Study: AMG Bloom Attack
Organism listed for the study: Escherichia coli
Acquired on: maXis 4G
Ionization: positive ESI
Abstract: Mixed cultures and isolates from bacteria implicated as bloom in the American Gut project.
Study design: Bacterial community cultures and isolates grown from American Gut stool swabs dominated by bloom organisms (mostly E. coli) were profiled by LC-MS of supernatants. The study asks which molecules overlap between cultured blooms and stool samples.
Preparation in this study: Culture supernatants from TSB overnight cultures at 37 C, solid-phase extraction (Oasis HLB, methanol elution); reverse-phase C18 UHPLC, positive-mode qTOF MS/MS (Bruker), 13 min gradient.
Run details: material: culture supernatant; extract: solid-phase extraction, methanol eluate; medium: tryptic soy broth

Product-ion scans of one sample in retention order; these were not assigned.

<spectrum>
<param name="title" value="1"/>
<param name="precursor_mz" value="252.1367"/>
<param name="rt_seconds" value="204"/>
<peak_mz>89.058 102.035 123.087 130.058 140.102 141.094 181.063 182.057 190.103 252.137</peak_mz>
<y>0.12 0.11 0.70 0.90 0.11 0.14 0.11 0.11 0.15 1.00</y>
</spectrum>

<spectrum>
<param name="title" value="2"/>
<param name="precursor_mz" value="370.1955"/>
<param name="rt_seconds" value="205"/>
<peak_mz>86.093 178.054 183.142 206.048 211.139 229.146 273.124 274.126 301.118 302.119</peak_mz>
<y>0.09 0.41 0.23 0.29 0.10 0.69 1.00 0.11 0.74 0.15</y>
</spectrum>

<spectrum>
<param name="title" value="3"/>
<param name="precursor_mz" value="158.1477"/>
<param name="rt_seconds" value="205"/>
<peak_mz>74.928 81.029 102.082 117.931 124.044 125.000 133.968 158.145</peak_mz>
<y>0.13 0.09 0.07 0.06 0.09 0.11 0.07 1.00</y>
</spectrum>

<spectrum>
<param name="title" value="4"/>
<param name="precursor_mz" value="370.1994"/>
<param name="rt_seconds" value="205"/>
<peak_mz>86.093 178.055 183.146 206.049 211.136 229.149 230.149 273.127 274.126 301.121</peak_mz>
<y>0.23 0.39 0.25 0.26 0.11 0.66 0.12 1.00 0.12 0.82</y>
</spectrum>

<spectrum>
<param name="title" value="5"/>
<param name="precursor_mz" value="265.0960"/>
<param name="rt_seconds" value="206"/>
<peak_mz>145.079 166.084 178.057 203.011 206.143 220.125 223.170 250.119 252.122 265.096</peak_mz>
<y>0.07 0.07 0.07 0.09 0.08 0.08 0.12 0.09 0.06 1.00</y>
</spectrum>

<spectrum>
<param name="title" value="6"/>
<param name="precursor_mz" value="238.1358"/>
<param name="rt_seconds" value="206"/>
<peak_mz>110.075 136.106 137.102 148.071 165.119 178.116 184.923 197.122 214.259 238.135</peak_mz>
<y>0.14 0.32 0.11 0.16 0.12 0.88 0.09 0.11 0.10 1.00</y>
</spectrum>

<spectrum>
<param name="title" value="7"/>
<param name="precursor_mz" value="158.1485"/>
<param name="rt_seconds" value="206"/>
<peak_mz>112.050 115.961 118.057 131.081 132.073 133.029 135.932 135.963 153.952 158.149</peak_mz>
<y>0.12 0.15 0.12 0.12 0.10 0.08 0.09 0.09 0.08 1.00</y>
</spectrum>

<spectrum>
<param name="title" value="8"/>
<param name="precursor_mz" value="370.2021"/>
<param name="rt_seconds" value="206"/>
<peak_mz>86.095 178.056 183.141 206.052 211.141 229.149 241.149 273.129 301.123 302.126</peak_mz>
<y>0.11 0.35 0.17 0.33 0.10 0.91 0.12 0.74 1.00 0.11</y>
</spectrum>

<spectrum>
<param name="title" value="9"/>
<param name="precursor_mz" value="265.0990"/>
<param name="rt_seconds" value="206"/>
<peak_mz>98.951 131.069 142.938 159.088 163.056 169.009 227.115 227.985 251.082 265.100</peak_mz>
<y>0.08 0.06 0.07 0.08 0.09 0.07 0.08 0.07 0.07 1.00</y>
</spectrum>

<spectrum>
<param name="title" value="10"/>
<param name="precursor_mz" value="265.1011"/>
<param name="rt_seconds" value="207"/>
<peak_mz>84.958 91.053 130.069 132.079 150.051 164.109 205.056 210.111 218.134 265.099</peak_mz>
<y>0.12 0.09 0.10 0.07 0.08 0.08 0.08 0.15 0.09 1.00</y>
</spectrum>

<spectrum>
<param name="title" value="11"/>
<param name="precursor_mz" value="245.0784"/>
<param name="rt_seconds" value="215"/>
<peak_mz>113.063 120.081 124.090 143.983 163.078 176.065 199.223 224.101 226.086 245.080</peak_mz>
<y>0.03 0.05 0.04 0.03 0.04 0.03 0.03 0.04 0.03 1.00</y>
</spectrum>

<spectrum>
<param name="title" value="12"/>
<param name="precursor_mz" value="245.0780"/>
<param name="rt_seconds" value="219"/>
<peak_mz>86.099 98.062 120.082 124.090 154.073 158.998 217.985 218.084 231.795 245.080</peak_mz>
<y>0.08 0.10 0.06 0.06 0.16 0.06 0.06 0.07 0.06 1.00</y>
</spectrum>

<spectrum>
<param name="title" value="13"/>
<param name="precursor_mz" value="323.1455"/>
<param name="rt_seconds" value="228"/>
<peak_mz>120.081 121.065 147.075 251.125 271.995 280.186 282.147 304.140 321.263 323.148</peak_mz>
<y>0.09 0.08 0.09 0.09 0.13 0.08 0.11 0.07 0.12 1.00</y>
</spectrum>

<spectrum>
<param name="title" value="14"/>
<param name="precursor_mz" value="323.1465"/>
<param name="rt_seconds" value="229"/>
<peak_mz>80.951 81.045 98.984 137.095 159.087 244.113 277.135 277.192 303.121 323.149</peak_mz>
<y>0.12 0.11 0.12 0.09 0.09 0.10 0.12 0.10 0.11 1.00</y>
</spectrum>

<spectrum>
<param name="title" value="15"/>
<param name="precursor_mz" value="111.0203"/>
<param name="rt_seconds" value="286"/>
<peak_mz>87.002 88.006 88.024 96.010 97.010 97.028 98.007 106.015 107.016 109.016</peak_mz>
<y>0.15 0.43 0.12 0.41 1.00 0.20 0.14 0.54 0.11 0.13</y>
</spectrum>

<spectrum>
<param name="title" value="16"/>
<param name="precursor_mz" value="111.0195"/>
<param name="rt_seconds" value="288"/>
<peak_mz>78.040 87.001 88.005 96.009 97.010 98.007 98.098 106.015 107.013 107.028</peak_mz>
<y>0.08 0.19 0.39 0.32 1.00 0.10 0.07 0.54 0.12 0.10</y>
</spectrum>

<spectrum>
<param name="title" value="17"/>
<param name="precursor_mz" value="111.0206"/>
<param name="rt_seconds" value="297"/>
<peak_mz>78.998 87.004 88.004 96.010 97.010 98.006 98.099 99.933 106.015 107.015</peak_mz>
<y>0.07 0.17 0.16 0.06 1.00 0.26 0.04 0.04 0.14 0.04</y>
</spectrum>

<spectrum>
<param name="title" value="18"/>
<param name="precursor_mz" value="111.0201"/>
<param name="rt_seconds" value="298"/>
<peak_mz>87.005 88.003 96.008 97.010 97.097 98.013 99.017 106.014 107.016 109.020</peak_mz>
<y>0.41 0.43 0.32 0.83 0.16 0.16 0.09 1.00 0.12 0.11</y>
</spectrum>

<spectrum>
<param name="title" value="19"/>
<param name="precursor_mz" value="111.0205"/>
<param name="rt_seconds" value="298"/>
<peak_mz>78.999 87.004 88.005 88.022 96.008 97.009 98.008 99.113 106.014 107.012</peak_mz>
<y>0.11 0.14 0.24 0.11 0.26 1.00 0.12 0.08 0.97 0.26</y>
</spectrum>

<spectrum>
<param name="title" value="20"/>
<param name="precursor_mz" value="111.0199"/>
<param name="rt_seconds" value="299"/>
<peak_mz>78.999 87.006 88.005 89.003 92.904 96.010 97.010 98.009 106.015 107.013</peak_mz>
<y>0.03 0.12 0.48 0.04 0.03 0.18 1.00 0.18 0.42 0.19</y>
</spectrum>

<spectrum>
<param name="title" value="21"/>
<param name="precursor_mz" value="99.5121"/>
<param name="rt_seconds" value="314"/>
<peak_mz>88.020 94.943 96.007 97.010</peak_mz>
<y>0.11 0.09 0.10 1.00</y>
</spectrum>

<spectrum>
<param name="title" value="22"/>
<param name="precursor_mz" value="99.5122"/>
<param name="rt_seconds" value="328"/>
<peak_mz>74.941 83.999 88.003 89.003 92.943 96.010 97.009 97.027</peak_mz>
<y>0.08 0.08 0.06 0.22 0.05 0.22 1.00 0.13</y>
</spectrum>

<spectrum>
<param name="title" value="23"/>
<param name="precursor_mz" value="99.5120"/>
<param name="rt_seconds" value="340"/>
<peak_mz>79.017 88.005 88.025 97.011 98.007</peak_mz>
<y>0.09 0.17 0.20 1.00 0.11</y>
</spectrum>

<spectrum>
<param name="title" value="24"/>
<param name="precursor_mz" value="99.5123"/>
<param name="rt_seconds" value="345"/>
<peak_mz>89.004 97.009 98.007</peak_mz>
<y>0.15 1.00 0.12</y>
</spectrum>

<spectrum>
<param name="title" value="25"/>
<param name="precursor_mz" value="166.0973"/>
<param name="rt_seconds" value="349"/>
<peak_mz>107.060 108.005 124.087 125.066 125.090 126.063 130.961 149.064 149.084 166.095</peak_mz>
<y>0.21 0.07 0.88 0.13 0.06 0.11 0.06 0.08 0.07 1.00</y>
</spectrum>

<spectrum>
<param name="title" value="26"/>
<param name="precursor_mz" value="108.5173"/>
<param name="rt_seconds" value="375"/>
<peak_mz>97.009 97.987 98.015 98.951 106.011</peak_mz>
<y>1.00 0.32 0.89 0.21 0.27</y>
</spectrum>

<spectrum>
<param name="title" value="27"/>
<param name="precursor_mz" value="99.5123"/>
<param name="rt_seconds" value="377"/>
<peak_mz>88.004 89.003 91.007 96.972 97.010 98.006</peak_mz>
<y>0.11 0.28 0.15 0.10 1.00 0.18</y>
</spectrum>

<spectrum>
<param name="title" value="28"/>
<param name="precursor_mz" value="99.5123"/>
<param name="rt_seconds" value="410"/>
<peak_mz>88.005 97.010 98.004</peak_mz>
<y>0.32 1.00 0.14</y>
</spectrum>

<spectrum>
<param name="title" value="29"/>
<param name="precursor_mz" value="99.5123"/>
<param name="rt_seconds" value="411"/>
<peak_mz>74.937 88.004 97.009</peak_mz>
<y>0.08 0.22 1.00</y>
</spectrum>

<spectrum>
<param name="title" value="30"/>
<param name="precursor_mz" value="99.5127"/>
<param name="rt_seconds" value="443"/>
<peak_mz>88.004 92.945 97.010 98.006</peak_mz>
<y>0.26 0.12 1.00 0.23</y>
</spectrum>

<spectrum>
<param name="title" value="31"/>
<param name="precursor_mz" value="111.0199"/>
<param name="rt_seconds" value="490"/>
<peak_mz>78.995 83.996 88.004 97.010 98.007 101.011 106.015 107.015 108.951 109.021</peak_mz>
<y>0.04 0.04 0.32 1.00 0.17 0.03 0.63 0.08 0.03 0.06</y>
</spectrum>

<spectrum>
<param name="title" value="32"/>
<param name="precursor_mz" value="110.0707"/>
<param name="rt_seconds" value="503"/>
<peak_mz>88.005 89.001 93.045 97.009 97.117 98.009 106.016 110.073</peak_mz>
<y>0.23 0.05 0.05 0.67 0.08 0.07 0.43 1.00</y>
</spectrum>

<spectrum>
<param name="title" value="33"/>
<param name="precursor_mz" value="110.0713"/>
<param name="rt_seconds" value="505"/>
<peak_mz>74.937 79.000 83.045 88.006 94.001 97.010 100.012 106.016 107.012 110.073</peak_mz>
<y>0.07 0.08 0.07 0.12 0.06 0.56 0.10 0.45 0.08 1.00</y>
</spectrum>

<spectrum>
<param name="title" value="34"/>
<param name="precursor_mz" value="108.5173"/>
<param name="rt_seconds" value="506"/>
<peak_mz>108.081</peak_mz>
<y>1.00</y>
</spectrum>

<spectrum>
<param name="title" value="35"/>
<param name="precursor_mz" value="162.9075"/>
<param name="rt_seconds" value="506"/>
<peak_mz>83.061 123.091 124.087 135.049 135.953 143.962 147.077 148.066 148.962 161.087</peak_mz>
<y>0.80 0.83 0.57 0.77 1.00 0.91 0.74 0.80 0.80 0.71</y>
</spectrum>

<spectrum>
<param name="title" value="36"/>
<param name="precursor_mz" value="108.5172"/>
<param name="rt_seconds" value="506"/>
<peak_mz>74.935 99.518</peak_mz>
<y>1.00 0.63</y>
</spectrum>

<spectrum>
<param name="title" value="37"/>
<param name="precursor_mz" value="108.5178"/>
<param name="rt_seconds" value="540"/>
<peak_mz>96.012</peak_mz>
<y>1.00</y>
</spectrum>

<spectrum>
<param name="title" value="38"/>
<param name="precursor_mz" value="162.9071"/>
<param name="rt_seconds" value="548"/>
<peak_mz>83.060 114.955 115.953 122.083 131.061 132.083 133.978 143.956 144.049 148.084</peak_mz>
<y>0.83 0.64 0.57 1.00 0.74 0.64 0.81 0.57 0.62 0.88</y>
</spectrum>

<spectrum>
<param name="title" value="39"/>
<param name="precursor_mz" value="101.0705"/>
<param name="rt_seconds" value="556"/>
<peak_mz>100.075 101.045 101.071 101.105</peak_mz>
<y>0.08 0.05 1.00 0.17</y>
</spectrum>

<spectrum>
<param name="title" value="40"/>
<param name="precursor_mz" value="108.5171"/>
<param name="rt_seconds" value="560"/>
<peak_mz>108.041 108.081</peak_mz>
<y>0.37 1.00</y>
</spectrum>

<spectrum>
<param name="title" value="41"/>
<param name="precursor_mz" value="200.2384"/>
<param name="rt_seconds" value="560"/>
<peak_mz>170.083 200.237</peak_mz>
<y>0.07 1.00</y>
</spectrum>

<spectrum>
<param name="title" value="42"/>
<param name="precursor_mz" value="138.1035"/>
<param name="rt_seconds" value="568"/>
<peak_mz>94.065 97.075 121.077 122.083</peak_mz>
<y>0.75 0.69 1.00 0.66</y>
</spectrum>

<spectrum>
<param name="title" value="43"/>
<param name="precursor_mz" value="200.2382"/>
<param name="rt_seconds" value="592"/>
<peak_mz>80.052 128.137 158.045 159.971 177.001 177.980</peak_mz>
<y>1.00 0.78 0.89 0.67 0.81 0.56</y>
</spectrum>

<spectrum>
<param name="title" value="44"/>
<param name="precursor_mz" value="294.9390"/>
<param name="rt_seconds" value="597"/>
<peak_mz>90.977 102.117 150.930 158.963 226.957 227.952 229.990 231.124 252.178 275.082</peak_mz>
<y>1.00 0.06 0.05 0.42 0.14 0.08 0.06 0.07 0.06 0.07</y>
</spectrum>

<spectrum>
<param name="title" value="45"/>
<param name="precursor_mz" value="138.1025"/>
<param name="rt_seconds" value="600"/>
<peak_mz>95.057 95.083 109.068 120.036 121.075 122.084 123.079 138.104</peak_mz>
<y>0.09 0.05 0.04 0.03 0.07 0.05 0.04 1.00</y>
</spectrum>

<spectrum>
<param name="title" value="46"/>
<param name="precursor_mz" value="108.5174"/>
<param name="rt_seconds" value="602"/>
<peak_mz>76.983 79.002 87.005 88.005 96.010 97.010 98.013 99.011 106.014 107.014</peak_mz>
<y>0.06 0.06 0.60 0.35 0.93 1.00 0.26 0.09 0.43 0.13</y>
</spectrum>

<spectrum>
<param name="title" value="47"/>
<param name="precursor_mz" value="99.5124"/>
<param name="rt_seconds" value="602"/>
<peak_mz>79.001 87.002 88.004 89.003 96.008 97.009 98.007</peak_mz>
<y>0.02 0.05 0.31 0.05 0.04 1.00 0.15</y>
</spectrum>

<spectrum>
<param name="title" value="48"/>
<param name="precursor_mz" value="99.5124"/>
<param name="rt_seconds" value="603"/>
<peak_mz>78.000 78.998 87.004 88.004 89.001 96.009 97.009 98.008</peak_mz>
<y>0.04 0.08 0.16 0.24 0.02 0.21 1.00 0.15</y>
</spectrum>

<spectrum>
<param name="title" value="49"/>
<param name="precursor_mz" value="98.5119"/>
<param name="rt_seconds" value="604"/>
<peak_mz>74.936 77.999 87.005 87.121 87.960 88.006 90.948 95.033 96.008 97.009</peak_mz>
<y>0.03 0.06 1.00 0.04 0.03 0.24 0.12 0.04 0.95 0.45</y>
</spectrum>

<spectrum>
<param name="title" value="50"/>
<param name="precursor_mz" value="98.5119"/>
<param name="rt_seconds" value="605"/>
<peak_mz>86.006 87.004 88.004 90.949 96.009 97.009</peak_mz>
<y>0.06 0.81 0.04 0.06 1.00 0.20</y>
</spectrum>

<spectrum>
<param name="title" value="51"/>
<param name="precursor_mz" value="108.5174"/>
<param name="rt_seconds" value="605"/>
<peak_mz>86.006 86.092 87.003 88.003 95.012 96.009 98.944 99.014 99.947 105.015</peak_mz>
<y>0.11 0.02 0.88 0.04 0.08 1.00 0.02 0.03 0.07 0.17</y>
</spectrum>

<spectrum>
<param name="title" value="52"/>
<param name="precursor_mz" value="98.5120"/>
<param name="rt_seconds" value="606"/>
<peak_mz>77.999 87.004 88.004 90.947 95.013 96.009 97.009</peak_mz>
<y>0.03 0.72 0.05 0.02 0.03 1.00 0.07</y>
</spectrum>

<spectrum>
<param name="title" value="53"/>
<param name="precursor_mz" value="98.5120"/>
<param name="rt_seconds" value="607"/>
<peak_mz>77.999 86.006 87.004 88.004 90.947 95.014 96.009 97.011</peak_mz>
<y>0.06 0.05 0.88 0.03 0.04 0.04 1.00 0.05</y>
</spectrum>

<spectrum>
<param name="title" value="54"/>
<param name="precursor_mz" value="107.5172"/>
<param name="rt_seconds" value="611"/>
<peak_mz>78.001 86.006 87.005 88.914 88.932 95.011 96.009 98.013 99.945 104.037</peak_mz>
<y>0.11 1.00 0.81 0.12 0.09 0.83 0.60 0.25 0.12 0.08</y>
</spectrum>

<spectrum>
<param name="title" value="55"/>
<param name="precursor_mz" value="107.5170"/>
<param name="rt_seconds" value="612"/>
<peak_mz>77.075 81.988 86.008 87.002 88.933 89.964 95.012 99.015 104.036 105.015</peak_mz>
<y>0.09 0.06 0.54 0.37 0.09 0.12 1.00 0.10 0.11 0.09</y>
</spectrum>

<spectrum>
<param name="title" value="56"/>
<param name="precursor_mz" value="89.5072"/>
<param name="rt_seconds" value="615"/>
<peak_mz>77.999 86.007 87.004</peak_mz>
<y>0.08 0.05 1.00</y>
</spectrum>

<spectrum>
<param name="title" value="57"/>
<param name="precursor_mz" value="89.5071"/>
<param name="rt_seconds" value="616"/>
<peak_mz>78.000 86.007 87.004</peak_mz>
<y>0.03 0.04 1.00</y>
</spectrum>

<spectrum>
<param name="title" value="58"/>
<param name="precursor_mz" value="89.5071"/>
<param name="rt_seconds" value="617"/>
<peak_mz>77.998 87.004</peak_mz>
<y>0.04 1.00</y>
</spectrum>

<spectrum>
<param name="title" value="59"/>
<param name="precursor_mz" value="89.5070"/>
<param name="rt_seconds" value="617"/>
<peak_mz>77.999 86.006 87.004</peak_mz>
<y>0.06 0.04 1.00</y>
</spectrum>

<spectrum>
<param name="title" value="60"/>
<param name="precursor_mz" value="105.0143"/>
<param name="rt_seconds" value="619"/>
<peak_mz>79.052 81.029 98.015 103.055</peak_mz>
<y>1.00 0.21 0.15 0.39</y>
</spectrum>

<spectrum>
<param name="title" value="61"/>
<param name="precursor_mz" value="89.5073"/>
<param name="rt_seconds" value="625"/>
<peak_mz>86.003 87.004 87.087 88.001</peak_mz>
<y>0.02 1.00 0.02 0.03</y>
</spectrum>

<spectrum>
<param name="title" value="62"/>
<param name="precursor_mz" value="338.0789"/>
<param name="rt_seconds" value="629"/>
<peak_mz>128.964 195.107 250.855 271.070 296.920 296.942 297.054 315.061 316.067 331.119</peak_mz>
<y>0.14 0.14 0.18 0.22 0.15 0.18 0.30 1.00 0.17 0.51</y>
</spectrum>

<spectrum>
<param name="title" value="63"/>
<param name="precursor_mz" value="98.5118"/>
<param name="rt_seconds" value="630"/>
<peak_mz>77.998 82.003 86.003 87.004 88.003 88.951 90.948 96.010</peak_mz>
<y>0.22 0.04 0.03 1.00 0.04 0.03 0.07 0.82</y>
</spectrum>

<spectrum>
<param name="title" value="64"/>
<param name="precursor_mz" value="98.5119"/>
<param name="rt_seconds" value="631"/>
<peak_mz>76.977 78.000 86.001 87.004 88.005 88.023 89.941 92.857 95.012 96.009</peak_mz>
<y>0.04 0.12 0.04 0.94 0.05 0.04 0.03 0.05 0.05 1.00</y>
</spectrum>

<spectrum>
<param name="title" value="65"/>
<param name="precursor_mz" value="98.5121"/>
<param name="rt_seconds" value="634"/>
<peak_mz>82.996 86.006 87.003 89.941 90.946 91.942 96.009 96.053 97.008</peak_mz>
<y>0.05 0.05 0.83 0.04 0.04 0.04 1.00 0.02 0.06</y>
</spectrum>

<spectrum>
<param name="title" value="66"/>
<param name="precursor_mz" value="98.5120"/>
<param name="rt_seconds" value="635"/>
<peak_mz>74.935 77.000 87.004 88.882 90.948 95.011 96.008 96.130 97.010</peak_mz>
<y>0.04 0.03 1.00 0.03 0.05 0.09 0.90 0.03 0.16</y>
</spectrum>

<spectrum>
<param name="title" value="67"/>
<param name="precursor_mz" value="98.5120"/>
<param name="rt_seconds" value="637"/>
<peak_mz>80.049 86.001 87.004 88.007 88.025 90.948 96.010 97.006</peak_mz>
<y>0.02 0.02 1.00 0.03 0.03 0.07 0.73 0.07</y>
</spectrum>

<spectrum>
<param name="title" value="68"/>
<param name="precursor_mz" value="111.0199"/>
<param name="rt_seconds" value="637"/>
<peak_mz>77.999 87.004 88.004 96.009 97.010 97.032 99.014 105.014 106.015 108.959</peak_mz>
<y>0.11 0.81 0.08 1.00 0.17 0.05 0.11 0.16 0.09 0.02</y>
</spectrum>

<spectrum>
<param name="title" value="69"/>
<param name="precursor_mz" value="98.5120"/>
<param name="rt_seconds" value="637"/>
<peak_mz>78.000 81.039 86.004 87.004 90.949 95.008 96.009 96.126</peak_mz>
<y>0.05 0.03 0.03 1.00 0.04 0.08 0.82 0.03</y>
</spectrum>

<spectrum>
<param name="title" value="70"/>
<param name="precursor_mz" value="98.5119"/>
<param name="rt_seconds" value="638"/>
<peak_mz>77.997 86.042 87.004 90.948 95.011 96.009 97.009</peak_mz>
<y>0.02 0.02 0.47 0.04 0.02 1.00 0.10</y>
</spectrum>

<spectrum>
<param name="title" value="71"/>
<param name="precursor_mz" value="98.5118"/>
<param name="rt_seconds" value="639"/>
<peak_mz>82.064 82.993 86.009 87.004 87.098 88.006 88.025 95.009 96.010 97.009</peak_mz>
<y>0.03 0.03 0.05 1.00 0.03 0.03 0.04 0.03 0.74 0.05</y>
</spectrum>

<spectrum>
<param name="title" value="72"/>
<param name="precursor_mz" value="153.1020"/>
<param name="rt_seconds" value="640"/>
<peak_mz>107.976 111.967 113.963 123.093 125.086 130.019 130.952 131.972 135.086 153.099</peak_mz>
<y>0.10 0.22 0.41 0.27 0.13 0.09 0.09 0.15 0.20 1.00</y>
</spectrum>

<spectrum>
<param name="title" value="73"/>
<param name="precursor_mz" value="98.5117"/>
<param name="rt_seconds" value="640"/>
<peak_mz>78.000 86.008 86.887 87.003 87.078 90.946 95.012 96.007 97.005</peak_mz>
<y>0.25 0.11 0.06 1.00 0.09 0.11 0.09 0.62 0.12</y>
</spectrum>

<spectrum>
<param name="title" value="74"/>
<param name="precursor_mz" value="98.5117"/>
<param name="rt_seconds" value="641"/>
<peak_mz>87.004 87.041 88.004 96.009 97.011</peak_mz>
<y>1.00 0.08 0.09 0.80 0.14</y>
</spectrum>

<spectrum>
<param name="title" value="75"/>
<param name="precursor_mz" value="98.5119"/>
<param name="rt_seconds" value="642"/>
<peak_mz>79.051 86.982 87.004 87.124 89.937 90.955 93.022 95.013 96.009 97.010</peak_mz>
<y>0.02 0.06 1.00 0.03 0.09 0.04 0.07 0.07 0.89 0.05</y>
</spectrum>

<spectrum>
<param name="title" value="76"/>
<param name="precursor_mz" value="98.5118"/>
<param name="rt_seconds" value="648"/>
<peak_mz>86.007 87.003 88.021 90.945 95.013 96.009 97.006</peak_mz>
<y>0.09 1.00 0.05 0.04 0.17 0.52 0.04</y>
</spectrum>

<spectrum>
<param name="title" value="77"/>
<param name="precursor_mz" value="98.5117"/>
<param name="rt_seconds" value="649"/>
<peak_mz>77.998 86.009 87.003 88.023 89.002 91.963 95.021 96.009 97.009</peak_mz>
<y>0.05 0.09 0.86 0.06 0.08 0.08 0.08 1.00 0.10</y>
</spectrum>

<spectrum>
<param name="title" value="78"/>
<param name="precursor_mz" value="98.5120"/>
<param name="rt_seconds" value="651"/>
<peak_mz>78.003 87.004 87.086 96.009</peak_mz>
<y>0.06 1.00 0.09 0.70</y>
</spectrum>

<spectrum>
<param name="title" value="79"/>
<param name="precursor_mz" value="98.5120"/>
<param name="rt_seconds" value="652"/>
<peak_mz>87.002 90.947 96.010 97.006</peak_mz>
<y>0.59 0.12 1.00 0.12</y>
</spectrum>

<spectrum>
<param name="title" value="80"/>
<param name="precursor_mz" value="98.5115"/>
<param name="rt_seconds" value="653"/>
<peak_mz>80.016 87.003 96.009</peak_mz>
<y>0.11 1.00 0.87</y>
</spectrum>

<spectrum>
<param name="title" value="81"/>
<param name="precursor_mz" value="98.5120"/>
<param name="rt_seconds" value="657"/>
<peak_mz>87.005 95.011 96.009 96.109</peak_mz>
<y>0.40 0.08 1.00 0.08</y>
</spectrum>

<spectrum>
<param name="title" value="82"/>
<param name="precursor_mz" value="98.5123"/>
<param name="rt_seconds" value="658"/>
<peak_mz>77.996 82.064 87.004 90.950 95.010 96.010</peak_mz>
<y>0.15 0.13 1.00 0.05 0.14 0.83</y>
</spectrum>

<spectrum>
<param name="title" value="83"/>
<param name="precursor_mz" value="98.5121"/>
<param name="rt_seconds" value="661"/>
<peak_mz>87.005 95.012 95.980 96.010 97.012</peak_mz>
<y>0.97 0.19 0.06 1.00 0.22</y>
</spectrum>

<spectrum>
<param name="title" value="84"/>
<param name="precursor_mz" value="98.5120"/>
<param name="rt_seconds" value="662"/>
<peak_mz>87.003 87.090 88.952 90.947 95.023 96.009 97.005</peak_mz>
<y>1.00 0.08 0.07 0.20 0.09 0.74 0.10</y>
</spectrum>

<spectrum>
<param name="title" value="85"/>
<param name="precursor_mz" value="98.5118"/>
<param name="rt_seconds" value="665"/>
<peak_mz>87.003 90.943 95.012 96.009</peak_mz>
<y>1.00 0.07 0.12 0.69</y>
</spectrum>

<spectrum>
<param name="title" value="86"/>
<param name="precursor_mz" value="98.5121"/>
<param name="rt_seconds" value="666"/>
<peak_mz>79.019 86.003 87.005 88.025 90.949 91.863 95.011 96.009 97.011</peak_mz>
<y>0.06 0.03 0.62 0.04 0.04 0.06 0.07 1.00 0.05</y>
</spectrum>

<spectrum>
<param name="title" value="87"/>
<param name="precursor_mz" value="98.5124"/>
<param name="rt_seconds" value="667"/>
<peak_mz>77.999 80.973 82.996 86.003 87.005 87.028 88.023 90.945 95.011 96.010</peak_mz>
<y>0.18 0.10 0.09 0.10 1.00 0.06 0.18 0.06 0.08 0.69</y>
</spectrum>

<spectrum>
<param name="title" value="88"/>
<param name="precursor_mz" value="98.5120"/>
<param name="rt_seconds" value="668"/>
<peak_mz>77.998 87.003 95.013 95.990 96.011</peak_mz>
<y>0.10 1.00 0.07 0.08 0.53</y>
</spectrum>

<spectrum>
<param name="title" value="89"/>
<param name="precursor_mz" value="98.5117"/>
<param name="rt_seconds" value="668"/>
<peak_mz>78.000 87.005 87.026 96.008</peak_mz>
<y>0.19 1.00 0.06 0.92</y>
</spectrum>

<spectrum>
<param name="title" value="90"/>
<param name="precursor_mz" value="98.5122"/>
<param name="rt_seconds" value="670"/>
<peak_mz>77.997 86.991 87.005 96.010</peak_mz>
<y>0.08 0.15 1.00 0.72</y>
</spectrum>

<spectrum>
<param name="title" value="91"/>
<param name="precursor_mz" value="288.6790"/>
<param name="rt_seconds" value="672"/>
<peak_mz>86.093 87.098 95.060 110.069 111.072 116.070 181.114 195.054 223.155 251.146</peak_mz>
<y>0.18 0.14 0.12 0.48 0.23 1.00 0.14 0.16 0.47 0.23</y>
</spectrum>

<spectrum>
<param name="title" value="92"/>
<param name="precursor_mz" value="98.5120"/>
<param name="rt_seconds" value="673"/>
<peak_mz>78.000 80.974 86.007 87.005 88.953 96.010 96.120 97.009</peak_mz>
<y>0.18 0.10 0.10 0.90 0.07 1.00 0.05 0.14</y>
</spectrum>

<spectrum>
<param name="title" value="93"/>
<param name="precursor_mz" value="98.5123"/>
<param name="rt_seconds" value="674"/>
<peak_mz>86.004 87.005 96.009</peak_mz>
<y>0.07 0.65 1.00</y>
</spectrum>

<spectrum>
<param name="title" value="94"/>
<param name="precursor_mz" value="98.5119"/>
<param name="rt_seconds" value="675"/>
<peak_mz>78.004 87.005 90.950 96.009</peak_mz>
<y>0.12 0.77 0.07 1.00</y>
</spectrum>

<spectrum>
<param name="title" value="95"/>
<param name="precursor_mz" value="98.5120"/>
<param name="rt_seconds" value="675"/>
<peak_mz>78.002 86.007 87.004 89.936 90.948 96.010</peak_mz>
<y>0.06 0.13 1.00 0.08 0.07 0.87</y>
</spectrum>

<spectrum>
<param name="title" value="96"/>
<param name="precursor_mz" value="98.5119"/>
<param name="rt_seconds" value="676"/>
<peak_mz>77.997 86.974 87.004 95.014 96.009</peak_mz>
<y>0.19 0.08 0.70 0.08 1.00</y>
</spectrum>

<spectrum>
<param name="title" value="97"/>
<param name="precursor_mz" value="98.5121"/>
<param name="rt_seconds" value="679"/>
<peak_mz>86.006 87.003 88.024 96.009</peak_mz>
<y>0.07 0.84 0.16 1.00</y>
</spectrum>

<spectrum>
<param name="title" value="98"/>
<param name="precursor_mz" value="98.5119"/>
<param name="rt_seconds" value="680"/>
<peak_mz>77.998 82.064 87.004 94.993 96.008 97.007</peak_mz>
<y>0.11 0.07 1.00 0.10 0.73 0.08</y>
</spectrum>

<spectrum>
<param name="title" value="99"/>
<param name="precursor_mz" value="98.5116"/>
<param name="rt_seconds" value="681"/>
<peak_mz>77.998 86.012 87.003 96.008</peak_mz>
<y>0.08 0.10 1.00 0.76</y>
</spectrum>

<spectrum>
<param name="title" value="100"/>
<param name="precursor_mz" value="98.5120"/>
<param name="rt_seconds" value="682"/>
<peak_mz>87.005 95.986 96.008</peak_mz>
<y>1.00 0.05 0.72</y>
</spectrum>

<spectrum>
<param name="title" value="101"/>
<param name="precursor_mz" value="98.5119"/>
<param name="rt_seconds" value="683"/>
<peak_mz>78.000 86.007 87.005 90.948 96.007</peak_mz>
<y>0.33 0.12 1.00 0.13 0.61</y>
</spectrum>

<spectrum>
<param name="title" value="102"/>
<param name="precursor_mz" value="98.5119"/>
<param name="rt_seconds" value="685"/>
<peak_mz>77.996 86.006 87.004 90.948 96.008 97.011</peak_mz>
<y>0.06 0.07 0.53 0.13 1.00 0.12</y>
</spectrum>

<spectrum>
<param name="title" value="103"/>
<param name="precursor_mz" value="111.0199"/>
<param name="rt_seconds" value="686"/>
<peak_mz>87.005 88.004 88.951 96.009 97.008 98.003 99.013 99.946 105.016 106.016</peak_mz>
<y>0.76 0.25 0.05 1.00 0.26 0.11 0.09 0.07 0.13 0.40</y>
</spectrum>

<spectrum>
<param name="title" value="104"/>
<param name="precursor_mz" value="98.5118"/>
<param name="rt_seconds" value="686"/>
<peak_mz>77.999 87.004 87.032 89.000 89.940 90.947 96.009</peak_mz>
<y>0.09 0.92 0.06 0.04 0.08 0.05 1.00</y>
</spectrum>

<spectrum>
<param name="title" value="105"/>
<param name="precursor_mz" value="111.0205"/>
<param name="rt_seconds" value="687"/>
<peak_mz>77.999 79.001 87.004 88.004 90.953 96.009 97.009 99.003 105.015 106.015</peak_mz>
<y>0.14 0.08 1.00 0.24 0.05 0.92 0.47 0.07 0.16 0.70</y>
</spectrum>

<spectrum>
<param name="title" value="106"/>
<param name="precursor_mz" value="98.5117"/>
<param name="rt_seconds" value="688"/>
<peak_mz>77.997 82.997 86.960 87.004 90.945 96.008 97.009</peak_mz>
<y>0.09 0.09 0.07 1.00 0.15 0.84 0.08</y>
</spectrum>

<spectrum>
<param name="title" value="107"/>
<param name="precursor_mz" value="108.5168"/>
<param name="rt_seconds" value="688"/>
<peak_mz>77.999 86.002 87.004 88.002 90.904 95.013 95.989 96.009 97.010 105.014</peak_mz>
<y>0.08 0.06 0.87 0.04 0.04 0.15 0.06 1.00 0.10 0.10</y>
</spectrum>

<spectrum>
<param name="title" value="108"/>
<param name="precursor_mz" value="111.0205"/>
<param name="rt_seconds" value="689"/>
<peak_mz>78.998 87.005 88.005 96.009 97.010 98.007 99.016 105.014 106.014 107.011</peak_mz>
<y>0.09 0.65 0.25 1.00 0.70 0.14 0.07 0.09 0.43 0.05</y>
</spectrum>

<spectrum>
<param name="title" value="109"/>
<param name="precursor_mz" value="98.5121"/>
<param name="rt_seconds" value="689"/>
<peak_mz>77.001 77.995 80.013 87.004 88.005 90.951 96.009</peak_mz>
<y>0.11 0.08 0.09 1.00 0.09 0.15 0.80</y>
</spectrum>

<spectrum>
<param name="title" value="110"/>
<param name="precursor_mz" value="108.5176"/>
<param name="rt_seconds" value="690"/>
<peak_mz>77.999 87.004 92.947 95.010 95.982 96.009 97.010 99.002 99.946 105.016</peak_mz>
<y>0.09 0.97 0.05 0.07 0.06 1.00 0.07 0.06 0.07 0.26</y>
</spectrum>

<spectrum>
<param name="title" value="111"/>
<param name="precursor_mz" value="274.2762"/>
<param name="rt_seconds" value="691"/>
<peak_mz>102.092 106.088 123.080 170.976 192.948 214.928 233.125 256.274 260.189 274.278</peak_mz>
<y>0.09 0.08 0.08 0.07 0.07 0.07 0.08 0.07 0.10 1.00</y>
</spectrum>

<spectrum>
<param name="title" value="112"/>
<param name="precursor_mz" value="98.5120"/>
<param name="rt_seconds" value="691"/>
<peak_mz>87.004 90.950 96.008</peak_mz>
<y>1.00 0.07 0.86</y>
</spectrum>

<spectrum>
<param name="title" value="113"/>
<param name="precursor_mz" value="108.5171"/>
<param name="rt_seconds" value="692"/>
<peak_mz>77.998 86.005 87.004 89.002 93.042 95.013 96.009 97.010 98.015 105.013</peak_mz>
<y>0.04 0.18 1.00 0.04 0.03 0.04 0.80 0.07 0.04 0.16</y>
</spectrum>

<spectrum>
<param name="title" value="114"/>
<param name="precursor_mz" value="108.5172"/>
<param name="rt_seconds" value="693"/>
<peak_mz>86.005 87.004 90.072 95.012 96.010 97.030 97.922 98.013 105.014 105.994</peak_mz>
<y>0.05 0.65 0.07 0.06 1.00 0.12 0.05 0.11 0.24 0.07</y>
</spectrum>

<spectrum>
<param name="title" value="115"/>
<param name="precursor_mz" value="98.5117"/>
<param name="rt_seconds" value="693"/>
<peak_mz>84.004 87.004 90.949 96.010 97.010</peak_mz>
<y>0.12 0.64 0.06 1.00 0.11</y>
</spectrum>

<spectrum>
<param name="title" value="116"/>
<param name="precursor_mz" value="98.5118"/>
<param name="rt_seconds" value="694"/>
<peak_mz>75.938 77.998 86.007 87.002 87.074 90.935 96.010 97.011</peak_mz>
<y>0.08 0.11 0.07 0.48 0.09 0.09 1.00 0.08</y>
</spectrum>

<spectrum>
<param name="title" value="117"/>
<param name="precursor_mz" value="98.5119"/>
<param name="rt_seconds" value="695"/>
<peak_mz>74.937 78.998 87.002 88.004 90.949 96.009 96.995 97.009</peak_mz>
<y>0.07 0.10 0.28 0.06 0.09 1.00 0.07 0.22</y>
</spectrum>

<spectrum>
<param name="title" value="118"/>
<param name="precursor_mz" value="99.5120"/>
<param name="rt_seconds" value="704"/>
<peak_mz>87.004 88.003 89.001 90.025 93.933 96.009 97.009</peak_mz>
<y>0.09 0.29 0.26 0.14 0.06 0.12 1.00</y>
</spectrum>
